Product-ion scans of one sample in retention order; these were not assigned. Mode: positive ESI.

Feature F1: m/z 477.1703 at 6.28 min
58.0649 | 6; 189.0645 | 6; 191.0816 | 11; 197.1080 | 100; 199.1142 | 13; 200.0943 | 27; 213.1030 | 37; 225.1033 | 12; 227.1060 | 14; 234.1126 | 17; 261.0868 | 6; 270.1008 | 12; 371.1506 | 7; 460.1728 | 5

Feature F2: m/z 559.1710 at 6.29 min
256.0578 | 37; 273.0834 | 15; 274.0707 | 11; 284.0774 | 5; 309.0833 | 5; 330.0818 | 17; 388.1747 | 5; 474.1237 | 6; 497.1784 | 58; 498.1826 | 6; 515.1893 | 25; 529.1821 | 29; 541.1674 | 21; 559.1780 | 100

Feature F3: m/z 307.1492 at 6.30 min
175.0392 | 11; 187.0394 | 3; 271.1327 | 11; 289.1437 | 100

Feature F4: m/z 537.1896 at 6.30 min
174.0546 | 14; 192.0640 | 4; 197.1075 | 8; 213.1018 | 19; 225.1017 | 14; 234.0761 | 100; 242.1284 | 45; 286.1184 | 14; 397.1630 | 5; 475.1968 | 82; 476.1952 | 3; 519.1850 | 7; 520.1919 | 6; 537.1953 | 12

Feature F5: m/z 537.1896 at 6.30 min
148.0396 | 4; 174.0545 | 95; 175.0598 | 5; 192.0647 | 27; 197.1075 | 46; 203.0820 | 3; 213.1027 | 38; 225.1013 | 27; 234.0757 | 100; 242.1280 | 36; 268.1061 | 4; 286.1174 | 6; 301.1495 | 3; 475.1970 | 8

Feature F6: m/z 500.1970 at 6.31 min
213.1011 | 9; 223.1073 | 3; 256.0937 | 100; 287.0945 | 5; 326.6982 | 3; 331.0826 | 15; 359.0793 | 55; 377.0905 | 7; 456.2137 | 56; 457.2129 | 4; 500.2017 | 39

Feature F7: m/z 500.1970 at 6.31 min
84.9588 | 30; 116.0708 | 11; 130.0635 | 20; 227.9702 | 10; 246.9818 | 10; 248.9707 | 39; 256.0935 | 45; 259.0973 | 13; 287.0946 | 83; 288.0932 | 12; 304.0407 | 13; 313.0745 | 100; 331.0819 | 39; 359.0787 | 26

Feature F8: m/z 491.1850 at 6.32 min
158.0600 | 4; 185.1061 | 5; 213.1020 | 23; 241.0603 | 5; 257.1293 | 33; 285.1228 | 97; 427.1763 | 23; 455.1706 | 100; 473.1807 | 26

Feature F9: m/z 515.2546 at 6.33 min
168.0645 | 22; 170.0193 | 22; 197.0521 | 25; 235.1183 | 24; 268.1424 | 34; 296.0624 | 32; 338.1857 | 33; 340.1967 | 71; 354.1189 | 21; 381.1797 | 47; 396.2123 | 41; 416.1862 | 18; 483.1554 | 21; 487.2663 | 100

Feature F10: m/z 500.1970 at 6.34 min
187.2251 | 1; 256.0943 | 14; 298.1045 | 2; 331.0869 | 2; 359.0806 | 5; 377.0887 | 30; 378.0872 | 3; 413.3560 | 1; 418.1129 | 24; 418.8551 | 1; 456.2098 | 18; 456.9835 | 1; 478.6573 | 1; 500.2027 | 100

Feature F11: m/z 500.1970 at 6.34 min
220.0918 | 4; 256.0949 | 100; 313.0736 | 5; 331.0850 | 18; 359.0786 | 61; 377.0901 | 21; 394.1277 | 4; 456.2146 | 30; 500.2035 | 47

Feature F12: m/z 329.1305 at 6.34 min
75.0255 | 5; 95.0841 | 2; 98.9823 | 10; 118.0867 | 2; 164.0473 | 2; 174.9907 | 6; 251.0029 | 2; 311.1243 | 48; 329.1354 | 100

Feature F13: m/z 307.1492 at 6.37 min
175.0392 | 11; 187.0390 | 5; 271.1335 | 12; 289.1439 | 100

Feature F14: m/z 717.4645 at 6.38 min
181.0538 | 1; 239.1621 | 1; 241.0579 | 1; 275.0687 | 1; 372.0990 | 2; 412.1600 | 1; 483.2847 | 1; 493.3886 | 1; 501.3016 | 22; 502.3051 | 1; 553.4080 | 1; 554.2155 | 1; 717.4743 | 100

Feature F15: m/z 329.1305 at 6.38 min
98.9855 | 100; 107.0488 | 38; 117.0710 | 42; 153.1288 | 20; 274.0948 | 12; 287.1263 | 24; 287.2201 | 74; 299.0485 | 66; 311.1273 | 56

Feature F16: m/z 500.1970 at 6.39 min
256.0935 | 100; 313.0744 | 4; 331.0839 | 7; 359.0786 | 17; 377.0905 | 4; 394.1251 | 5; 456.2123 | 30; 457.2180 | 3; 500.2035 | 48

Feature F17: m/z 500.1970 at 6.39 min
43.0178 | 18; 84.9586 | 100; 91.0530 | 15; 148.0352 | 16; 153.0687 | 15; 168.0958 | 35; 203.9700 | 39; 248.9703 | 29; 256.0937 | 96; 269.0811 | 21; 287.0966 | 52; 313.0743 | 55; 349.1606 | 16; 359.0821 | 32

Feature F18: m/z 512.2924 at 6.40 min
102.0904 | 6; 217.1227 | 6; 234.1121 | 48; 261.1858 | 11; 359.2257 | 3; 397.6625 | 3; 494.2889 | 100; 502.6747 | 3; 502.7459 | 7; 512.2992 | 81

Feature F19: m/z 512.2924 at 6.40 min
72.0809 | 3; 163.0748 | 4; 234.1128 | 100; 236.0877 | 3; 261.1857 | 48; 262.1877 | 3; 388.2492 | 4; 494.2882 | 19

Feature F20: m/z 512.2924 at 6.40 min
107.0486 | 55; 121.0796 | 9; 128.0696 | 83; 137.0593 | 17; 147.0779 | 10; 149.0928 | 10; 155.0592 | 10; 163.0749 | 80; 177.0911 | 59; 191.1066 | 10; 218.1171 | 13; 232.0936 | 13; 234.1119 | 100; 261.1858 | 48

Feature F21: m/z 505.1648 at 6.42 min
173.0705 | 7; 183.0915 | 50; 199.0857 | 9; 211.0854 | 28; 227.0798 | 6; 233.0917 | 100; 256.0840 | 10; 273.0864 | 10; 383.1494 | 53; 409.1262 | 7; 443.1700 | 54; 487.1592 | 19; 488.1683 | 100; 505.1708 | 69

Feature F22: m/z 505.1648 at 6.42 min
173.0705 | 21; 183.0916 | 100; 197.0702 | 10; 199.0863 | 31; 211.0857 | 7; 227.0809 | 6; 233.0921 | 45; 256.0839 | 27; 273.0866 | 6; 355.1544 | 5; 383.1493 | 8; 409.1289 | 4; 488.1674 | 4

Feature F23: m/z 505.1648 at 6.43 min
173.0709 | 6; 183.0921 | 46; 197.0710 | 5; 199.0866 | 6; 211.0869 | 20; 227.0820 | 4; 233.0927 | 85; 256.0848 | 14; 273.0867 | 9; 383.1507 | 46; 409.1291 | 6; 443.1718 | 50; 487.1614 | 16; 488.1697 | 100

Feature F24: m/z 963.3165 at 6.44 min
213.1030 | 41; 229.0614 | 15; 241.0612 | 4; 243.1128 | 10; 271.1083 | 53; 369.1707 | 7; 397.1665 | 27; 431.1705 | 3; 441.1565 | 10; 459.1678 | 100; 460.1687 | 4

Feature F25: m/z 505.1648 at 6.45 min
173.0708 | 5; 183.0918 | 46; 197.0705 | 6; 199.0869 | 8; 211.0865 | 25; 227.0813 | 5; 233.0926 | 91; 256.0843 | 11; 273.0869 | 9; 383.1507 | 54; 409.1297 | 5; 443.1721 | 56; 487.1612 | 18; 488.1706 | 100

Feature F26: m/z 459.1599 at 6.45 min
58.0648 | 8; 183.0919 | 4; 185.1072 | 13; 199.1230 | 3; 213.1025 | 86; 229.0601 | 11; 241.0597 | 12; 243.1128 | 60; 271.1082 | 100; 369.1712 | 24; 397.1654 | 28; 431.1710 | 3; 441.1558 | 6

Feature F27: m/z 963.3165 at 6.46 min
213.1023 | 43; 229.0603 | 16; 241.0606 | 4; 243.1128 | 10; 271.1079 | 51; 369.1713 | 6; 397.1661 | 27; 431.1721 | 3; 441.1550 | 7; 459.1670 | 100; 460.1697 | 3

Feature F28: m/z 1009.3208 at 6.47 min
183.0912 | 3; 233.0918 | 11; 383.1493 | 8; 443.1708 | 29; 487.1603 | 10; 488.1682 | 32; 505.1719 | 100; 506.1745 | 4

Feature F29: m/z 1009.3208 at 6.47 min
173.0703 | 19; 183.0916 | 91; 197.0710 | 11; 199.0867 | 26; 211.0862 | 24; 227.0830 | 6; 233.0925 | 100; 256.0844 | 30; 273.0863 | 11; 355.1540 | 7; 383.1499 | 37; 443.1696 | 13; 488.1700 | 38; 505.1710 | 13

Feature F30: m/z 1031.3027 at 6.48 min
183.0902 | 4; 255.0739 | 100; 265.0693 | 6; 278.0646 | 5; 295.0668 | 19; 325.0781 | 28; 405.1324 | 6; 465.1534 | 49; 466.1595 | 3; 483.1627 | 19; 509.1425 | 46; 510.1454 | 4; 527.1530 | 54; 528.1533 | 7

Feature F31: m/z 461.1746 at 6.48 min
130.0647 | 1; 159.0660 | 2; 173.0703 | 6; 183.0919 | 7; 201.0680 | 1; 216.1148 | 2; 229.0963 | 13; 233.0919 | 13; 314.1292 | 7; 373.1657 | 2; 374.1467 | 1; 399.1718 | 1; 401.1618 | 4; 461.1814 | 100

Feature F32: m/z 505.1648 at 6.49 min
173.0707 | 20; 183.0920 | 100; 186.0789 | 4; 197.0706 | 11; 199.0866 | 30; 211.0859 | 8; 227.0814 | 7; 233.0922 | 47; 256.0845 | 28; 273.0872 | 7; 355.1546 | 6; 383.1499 | 10; 409.1295 | 5; 488.1679 | 4

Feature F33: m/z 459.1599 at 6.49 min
58.0649 | 9; 183.0916 | 4; 185.1070 | 11; 213.1023 | 83; 229.0609 | 12; 241.0616 | 13; 243.1121 | 53; 259.0708 | 4; 271.1078 | 100; 369.1702 | 22; 397.1655 | 27; 431.1701 | 3; 441.1551 | 5; 459.1648 | 21

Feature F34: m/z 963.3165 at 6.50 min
213.1026 | 46; 229.0598 | 16; 233.0877 | 8; 241.0591 | 4; 243.1121 | 14; 271.1072 | 65; 369.1692 | 9; 397.1658 | 33; 431.1694 | 6; 441.1529 | 10; 459.1658 | 100; 460.1688 | 5

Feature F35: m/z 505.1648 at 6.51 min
173.0706 | 20; 183.0918 | 100; 186.0781 | 4; 197.0701 | 12; 199.0867 | 30; 211.0857 | 9; 227.0817 | 7; 233.0922 | 52; 256.0843 | 23; 273.0872 | 8; 355.1544 | 4; 383.1502 | 9; 409.1287 | 6; 488.1662 | 4

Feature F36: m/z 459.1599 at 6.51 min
58.0649 | 7; 183.0914 | 4; 185.1075 | 11; 189.0649 | 4; 213.1021 | 61; 215.0812 | 5; 229.0597 | 8; 241.0595 | 12; 243.1125 | 45; 271.1071 | 100; 369.1696 | 24; 397.1643 | 22; 441.1551 | 9; 459.1647 | 17

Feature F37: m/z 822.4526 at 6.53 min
60.0440 | 53; 183.0920 | 6; 199.0882 | 3; 282.2787 | 18; 300.2892 | 27; 318.3007 | 100

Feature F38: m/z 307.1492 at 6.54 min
175.0394 | 12; 187.0376 | 7; 271.1339 | 12; 289.1435 | 100

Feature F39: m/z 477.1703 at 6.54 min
197.0704 | 5; 213.1021 | 19; 397.1648 | 5; 413.1603 | 5; 441.1559 | 100; 442.1623 | 26; 459.1657 | 4

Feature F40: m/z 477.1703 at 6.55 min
172.0989 | 5; 173.0702 | 5; 183.0913 | 3; 197.0703 | 29; 197.1073 | 3; 200.0942 | 13; 213.1024 | 100; 241.0597 | 8; 369.1701 | 10; 395.1484 | 5; 397.1656 | 9; 413.1607 | 22; 423.1440 | 6; 441.1551 | 29

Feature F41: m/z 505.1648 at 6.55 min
173.0721 | 6; 183.0914 | 52; 199.0869 | 8; 211.0871 | 19; 233.0919 | 100; 256.0850 | 11; 273.0861 | 7; 383.1500 | 63; 409.1261 | 8; 425.1602 | 6; 443.1699 | 55; 487.1615 | 17; 488.1677 | 90; 505.1722 | 76

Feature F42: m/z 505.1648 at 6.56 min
173.0704 | 19; 183.0917 | 100; 197.0712 | 15; 199.0868 | 46; 211.0858 | 11; 227.0823 | 7; 233.0920 | 57; 256.0843 | 37; 273.0862 | 9; 314.1271 | 4; 355.1538 | 9; 383.1513 | 13; 409.1320 | 7; 488.1677 | 11

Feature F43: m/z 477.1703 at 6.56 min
197.0706 | 4; 213.1024 | 20; 397.1650 | 4; 413.1601 | 4; 441.1561 | 100; 442.1631 | 26; 459.1657 | 5

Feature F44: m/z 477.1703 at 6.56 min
172.0989 | 4; 173.0700 | 3; 197.0709 | 23; 200.0943 | 13; 213.1025 | 100; 241.0604 | 7; 369.1691 | 11; 395.1501 | 5; 397.1655 | 8; 413.1603 | 18; 423.1441 | 5; 441.1554 | 26

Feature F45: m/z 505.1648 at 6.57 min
183.0910 | 31; 197.0700 | 8; 199.0858 | 8; 211.0850 | 30; 233.0911 | 91; 256.0841 | 11; 273.0853 | 10; 383.1490 | 40; 409.1273 | 9; 427.1414 | 7; 443.1720 | 62; 487.1606 | 19; 488.1684 | 100; 505.1703 | 64

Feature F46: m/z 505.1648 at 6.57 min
173.0703 | 30; 183.0917 | 100; 197.0708 | 16; 199.0867 | 36; 211.0860 | 13; 227.0816 | 8; 230.0677 | 5; 233.0918 | 62; 256.0845 | 28; 273.0883 | 7; 314.1270 | 5; 355.1534 | 4; 383.1499 | 10; 409.1267 | 5

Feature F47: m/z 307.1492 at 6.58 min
175.0391 | 11; 187.0394 | 5; 189.0542 | 3; 201.0536 | 3; 271.1321 | 12; 289.1433 | 100

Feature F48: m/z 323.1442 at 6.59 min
287.1275 | 17; 305.1384 | 100; 306.1400 | 4; 323.1487 | 19

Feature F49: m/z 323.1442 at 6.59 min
95.0840 | 6; 175.0371 | 10; 203.0312 | 3; 227.0732 | 4; 269.1174 | 10; 287.1273 | 96; 305.1373 | 100

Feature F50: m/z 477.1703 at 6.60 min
197.0713 | 3; 213.1015 | 18; 397.1659 | 5; 413.1600 | 4; 441.1562 | 100; 442.1619 | 26; 459.1643 | 3

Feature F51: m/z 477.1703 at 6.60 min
172.0998 | 5; 173.0711 | 5; 185.1064 | 5; 197.0707 | 33; 200.0941 | 16; 213.1022 | 100; 214.1039 | 4; 241.0594 | 6; 369.1699 | 12; 395.1491 | 6; 397.1656 | 7; 413.1603 | 20; 423.1452 | 9; 441.1556 | 28

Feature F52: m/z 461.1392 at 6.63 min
183.0915 | 100; 189.0654 | 7; 199.0866 | 47; 211.0853 | 7; 227.0804 | 7; 256.0836 | 25; 401.1239 | 5; 444.1431 | 3

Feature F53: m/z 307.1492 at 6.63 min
175.0394 | 16; 187.0393 | 5; 189.0529 | 5; 271.1325 | 14; 289.1433 | 100

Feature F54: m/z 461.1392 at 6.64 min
183.0916 | 74; 189.0645 | 11; 199.0866 | 18; 211.0860 | 32; 227.0816 | 7; 256.0844 | 18; 273.0865 | 9; 381.1345 | 6; 399.1449 | 100; 401.1239 | 10; 425.1224 | 5; 443.1345 | 9; 444.1428 | 93; 461.1455 | 10

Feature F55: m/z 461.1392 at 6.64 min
183.0917 | 100; 189.0649 | 7; 199.0867 | 44; 211.0857 | 5; 227.0811 | 8; 256.0843 | 24; 401.1238 | 4

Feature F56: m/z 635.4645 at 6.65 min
129.0543 | 17; 147.0650 | 3; 237.2205 | 9; 365.2679 | 100; 383.2773 | 11; 563.4294 | 4; 581.4393 | 46; 599.4512 | 14; 617.4609 | 16; 635.4737 | 6

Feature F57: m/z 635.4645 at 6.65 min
129.0541 | 48; 147.0653 | 18; 181.1225 | 7; 199.1673 | 10; 219.2103 | 13; 237.2222 | 14; 261.2201 | 7; 279.2323 | 8; 347.2578 | 13; 365.2674 | 100; 366.2708 | 7; 383.2787 | 36; 435.3820 | 5; 617.4617 | 8

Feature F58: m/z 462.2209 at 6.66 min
183.0914 | 42; 184.0941 | 32; 199.1118 | 36; 200.0892 | 16; 211.0862 | 13; 212.0897 | 26; 218.1174 | 54; 227.1064 | 70; 245.1168 | 72; 256.0843 | 15; 400.1469 | 100; 444.2177 | 20; 445.1445 | 87; 462.2271 | 25

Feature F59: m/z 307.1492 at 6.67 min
175.0385 | 15; 187.0391 | 6; 271.1317 | 13; 289.1426 | 100

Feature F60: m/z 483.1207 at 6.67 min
211.0473 | 11; 277.0557 | 3; 281.0552 | 7; 295.0683 | 4; 307.1550 | 3; 337.2133 | 5; 419.1239 | 7; 421.1262 | 23; 423.1031 | 5; 439.1339 | 9; 441.1081 | 4; 464.9894 | 4; 465.1169 | 39; 483.1264 | 100

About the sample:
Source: Penicillium atrosanguineum
Acquired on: 6545 Q-TOF LC/MS
Preparation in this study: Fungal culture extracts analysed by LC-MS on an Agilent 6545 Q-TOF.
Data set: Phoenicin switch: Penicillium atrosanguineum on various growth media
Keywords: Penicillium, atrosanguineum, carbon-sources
